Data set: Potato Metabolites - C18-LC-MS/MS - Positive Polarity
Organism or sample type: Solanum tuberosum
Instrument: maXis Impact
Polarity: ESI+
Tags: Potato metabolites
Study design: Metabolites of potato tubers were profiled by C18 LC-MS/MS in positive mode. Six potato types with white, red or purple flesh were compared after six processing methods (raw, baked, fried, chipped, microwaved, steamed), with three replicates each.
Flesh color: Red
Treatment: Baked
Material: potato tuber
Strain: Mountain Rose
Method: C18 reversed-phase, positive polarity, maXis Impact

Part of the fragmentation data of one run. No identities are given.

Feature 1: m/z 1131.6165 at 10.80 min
84.053 [5%] / 91.056 [6%] / 133.103 [4%] / 149.134 [5%] / 162.074 [37%] / 163.060 [6%] / 163.078 [6%] / 261.037 [38%] / 262.041 [7%] / 262.251 [37%] / 263.254 [8%] / 263.292 [5%] / 296.254 [9%] / 338.104 [5%] / 339.143 [5%] / 516.476 [47%] / 517.476 [28%] / 518.493 [10%] / 534.485 [100%] / 534.624 [4%] / 534.674 [7%] / 535.493 [46%] / 536.490 [12%] / 538.751 [4%] / 598.141 [30%] / 599.130 [10%] / 600.163 [5%] / 738.948 [4%] / 776.502 [12%] / 777.513 [4%] / 893.028 [4%] / 952.538 [10%] / 953.553 [9%] / 954.547 [5%] / 1113.627 [4%] / 1131.620 [28%]

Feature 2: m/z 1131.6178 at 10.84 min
162.076 [21%] / 163.078 [2%] / 245.225 [2%] / 261.036 [28%] / 262.040 [3%] / 262.252 [30%] / 263.257 [6%] / 296.260 [3%] / 437.066 [2%] / 516.477 [48%] / 517.479 [19%] / 518.484 [4%] / 534.487 [100%] / 535.491 [35%] / 536.494 [8%] / 598.137 [29%] / 599.141 [5%] / 776.506 [8%] / 777.509 [4%] / 952.536 [13%] / 953.545 [5%] / 1131.619 [22%]

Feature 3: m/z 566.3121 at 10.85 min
94.066 [3%] / 98.985 [5%] / 114.058 [3%] / 126.054 [3%] / 127.039 [3%] / 144.065 [8%] / 162.076 [21%] / 163.058 [2%] / 163.077 [2%] / 245.225 [6%] / 246.231 [3%] / 261.035 [17%] / 262.252 [100%] / 263.255 [15%] / 278.243 [2%] / 292.263 [3%] / 296.258 [3%] / 350.303 [2%] / 486.465 [3%] / 498.466 [5%] / 516.474 [33%] / 517.481 [9%] / 534.487 [4%] / 535.489 [2%]

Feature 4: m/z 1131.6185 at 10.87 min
162.076 [29%] / 163.078 [2%] / 245.224 [4%] / 261.037 [26%] / 262.039 [3%] / 262.253 [28%] / 263.255 [8%] / 296.258 [3%] / 437.066 [3%] / 516.476 [51%] / 517.479 [23%] / 518.481 [3%] / 534.487 [100%] / 535.490 [37%] / 536.495 [8%] / 598.137 [24%] / 599.140 [5%] / 776.508 [5%] / 777.513 [3%] / 952.538 [11%] / 953.538 [5%] / 1131.616 [21%]

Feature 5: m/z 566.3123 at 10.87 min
84.049 [3%] / 94.065 [5%] / 96.046 [5%] / 98.985 [9%] / 105.068 [4%] / 119.085 [3%] / 122.094 [4%] / 126.055 [5%] / 127.038 [5%] / 127.058 [4%] / 133.099 [4%] / 135.120 [4%] / 144.064 [8%] / 145.071 [3%] / 162.076 [31%] / 163.076 [4%] / 245.226 [9%] / 246.226 [3%] / 261.036 [18%] / 262.036 [4%] / 262.253 [100%] / 263.254 [24%] / 264.260 [4%] / 282.283 [3%] / 292.260 [4%] / 296.258 [5%] / 310.306 [6%] / 350.300 [6%] / 351.300 [3%] / 368.347 [3%] / 486.469 [3%] / 498.465 [3%] / 516.477 [37%] / 517.478 [12%] / 534.482 [6%] / 535.493 [3%]

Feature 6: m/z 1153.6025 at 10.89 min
115.895 [8%] / 162.076 [22%] / 259.928 [8%] / 261.034 [22%] / 268.073 [12%] / 268.131 [8%] / 272.256 [8%] / 276.723 [15%] / 300.285 [8%] / 347.187 [9%] / 360.096 [19%] / 383.054 [8%] / 459.047 [45%] / 462.902 [8%] / 473.693 [9%] / 532.470 [8%] / 534.492 [10%] / 552.522 [18%] / 553.504 [12%] / 554.511 [100%] / 555.514 [42%] / 556.486 [11%] / 556.527 [8%] / 557.482 [8%] / 598.139 [21%] / 620.121 [79%] / 621.123 [13%] / 622.121 [17%] / 654.078 [8%] / 764.636 [8%] / 801.653 [9%] / 855.794 [11%] / 993.544 [11%] / 1151.636 [17%] / 1151.717 [13%] / 1153.592 [33%]

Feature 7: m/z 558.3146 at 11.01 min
81.036 [6%] / 93.073 [6%] / 107.087 [6%] / 109.035 [6%] / 109.107 [7%] / 110.029 [4%] / 114.057 [7%] / 115.948 [8%] / 119.083 [6%] / 123.115 [6%] / 126.053 [5%] / 133.079 [4%] / 144.061 [7%] / 160.097 [7%] / 162.075 [21%] / 208.125 [5%] / 211.897 [4%] / 216.925 [5%] / 234.218 [4%] / 241.891 [5%] / 245.228 [8%] / 256.274 [8%] / 261.038 [15%] / 262.252 [100%] / 263.256 [16%] / 280.266 [6%] / 281.259 [4%] / 334.300 [4%] / 335.320 [4%] / 387.859 [5%] / 393.905 [5%] / 500.479 [23%] / 501.478 [8%] / 502.481 [10%] / 518.492 [10%] / 519.505 [10%]

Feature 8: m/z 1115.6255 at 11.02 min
62.020 [3%] / 95.000 [3%] / 97.105 [4%] / 109.026 [3%] / 144.987 [3%] / 162.076 [18%] / 261.035 [24%] / 262.035 [3%] / 262.252 [24%] / 263.055 [3%] / 263.252 [3%] / 280.263 [4%] / 281.269 [3%] / 338.102 [3%] / 424.315 [3%] / 437.080 [4%] / 447.446 [3%] / 456.201 [3%] / 500.479 [29%] / 501.483 [12%] / 516.590 [3%] / 518.490 [100%] / 519.494 [43%] / 520.498 [7%] / 523.255 [3%] / 598.136 [24%] / 599.150 [6%] / 602.470 [3%] / 671.816 [3%] / 760.503 [7%] / 778.576 [4%] / 936.543 [11%] / 937.542 [6%] / 938.555 [4%] / 1098.633 [3%] / 1115.620 [13%]

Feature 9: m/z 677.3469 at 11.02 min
95.088 [10%] / 97.032 [14%] / 112.088 [12%] / 114.967 [13%] / 124.038 [9%] / 126.054 [40%] / 133.107 [9%] / 138.055 [73%] / 139.056 [19%] / 141.115 [12%] / 144.064 [28%] / 151.151 [9%] / 161.133 [11%] / 162.054 [9%] / 168.065 [53%] / 186.076 [32%] / 204.086 [50%] / 245.223 [10%] / 254.942 [11%] / 261.030 [15%] / 262.253 [28%] / 269.265 [9%] / 272.261 [10%] / 280.262 [11%] / 298.277 [27%] / 328.924 [9%] / 359.939 [9%] / 405.060 [11%] / 450.912 [9%] / 534.480 [12%] / 551.381 [10%] / 552.493 [100%] / 553.503 [36%] / 554.499 [25%] / 585.620 [9%] / 627.941 [14%]

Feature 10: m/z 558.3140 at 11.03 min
82.070 [6%] / 86.059 [5%] / 95.079 [6%] / 98.987 [5%] / 109.029 [4%] / 116.070 [4%] / 119.089 [6%] / 122.102 [4%] / 126.054 [6%] / 133.109 [6%] / 144.066 [15%] / 145.049 [7%] / 145.982 [5%] / 150.134 [4%] / 159.025 [5%] / 161.052 [8%] / 162.075 [29%] / 163.062 [6%] / 163.151 [4%] / 194.196 [4%] / 256.274 [6%] / 261.035 [20%] / 262.253 [100%] / 263.258 [23%] / 264.300 [4%] / 265.183 [4%] / 280.263 [5%] / 281.276 [6%] / 327.081 [4%] / 333.978 [4%] / 349.016 [4%] / 500.478 [25%] / 501.482 [10%] / 518.490 [9%] / 519.483 [5%] / 520.501 [6%]

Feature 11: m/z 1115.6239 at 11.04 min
108.110 [4%] / 120.097 [3%] / 144.068 [3%] / 161.113 [3%] / 162.075 [13%] / 171.025 [3%] / 192.995 [3%] / 207.074 [3%] / 245.237 [4%] / 261.038 [27%] / 262.037 [4%] / 262.250 [24%] / 263.228 [3%] / 263.253 [3%] / 280.266 [4%] / 384.241 [3%] / 419.057 [5%] / 437.074 [7%] / 500.481 [30%] / 501.157 [3%] / 501.481 [10%] / 503.514 [3%] / 518.491 [100%] / 519.495 [35%] / 520.498 [7%] / 553.503 [3%] / 598.138 [28%] / 599.132 [4%] / 599.231 [3%] / 600.154 [4%] / 761.529 [5%] / 763.559 [3%] / 936.544 [5%] / 937.557 [6%] / 938.552 [4%] / 1115.621 [16%]

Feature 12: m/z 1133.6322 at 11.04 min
144.066 [11%] / 162.079 [57%] / 163.062 [12%] / 164.921 [10%] / 261.037 [57%] / 262.254 [21%] / 263.261 [12%] / 263.906 [10%] / 265.954 [10%] / 272.269 [10%] / 296.256 [12%] / 383.046 [13%] / 390.330 [10%] / 486.462 [11%] / 516.473 [36%] / 517.492 [23%] / 518.485 [18%] / 534.403 [14%] / 534.488 [59%] / 535.489 [39%] / 536.500 [100%] / 537.402 [10%] / 537.505 [40%] / 538.522 [26%] / 539.509 [14%] / 577.928 [11%] / 598.135 [55%] / 599.136 [12%] / 609.833 [12%] / 620.114 [14%] / 776.507 [12%] / 778.521 [10%] / 909.280 [10%] / 952.564 [14%] / 1131.609 [16%] / 1133.641 [19%]
